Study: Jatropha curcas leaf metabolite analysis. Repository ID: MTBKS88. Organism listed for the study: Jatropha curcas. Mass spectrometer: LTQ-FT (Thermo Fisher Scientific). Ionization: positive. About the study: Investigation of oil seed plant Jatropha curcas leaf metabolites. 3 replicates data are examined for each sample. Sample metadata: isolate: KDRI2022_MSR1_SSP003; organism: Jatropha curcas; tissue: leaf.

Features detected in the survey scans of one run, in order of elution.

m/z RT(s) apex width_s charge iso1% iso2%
810.919 10 1.4e4 21 - - -
810.402 10 7.7e3 21 - - -
811.421 10 5.9e3 21 - - -
810.373 10 5.3e3 21 2 83 -
810.905 80 3.0e3 18 - - -
631.269 301 1.2e4 11 - - -
832.409 301 6.7e3 11 - - -
579.275 301 5.0e3 14 - - -
607.254 301 3.1e3 19 - - -
547.936 304 9.8e3 10 3 111 -
562.336 304 5.8e3 8 - - -
304.641 304 5.2e3 14 - - -
553.595 304 5.1e3 8 - - -
304.634 304 4.6e3 11 - - -
311.995 306 1.2e4 28 1 12 -
307.994 306 9.8e3 28 - - -
235.177 306 9.7e3 12 - - -
540.947 306 5.5e3 17 - - -
311.001 306 4.3e3 28 - - -
812.993 307 1.3e4 15 1 24 -
814.973 307 7.8e3 15 1 45 95
814.945 307 7.1e3 15 1 34 108
818.968 307 5.7e3 15 1 33 -
820.980 307 5.6e3 14 1 51 -
818.939 307 4.7e3 15 - - -
812.949 307 3.4e3 15 1 40 -
271.188 309 1.7e4 10 1 25 -
1123.597 309 5.2e3 29 - - -
812.977 309 4.2e3 18 - - -
311.988 309 3.0e3 27 - - -
377.042 311 1.1e4 8 - - -
271.183 311 4.6e3 10 - - -
1118.723 312 8.5e3 22 - - -
304.634 312 4.6e3 16 - - -
305.142 312 3.2e3 31 - - -
305.136 312 2.9e3 33 - - -
380.032 314 1.7e4 16 - - -
553.596 314 6.7e3 15 - - -
309.004 316 4.0e3 18 - - -
380.029 316 3.1e3 27 - - -
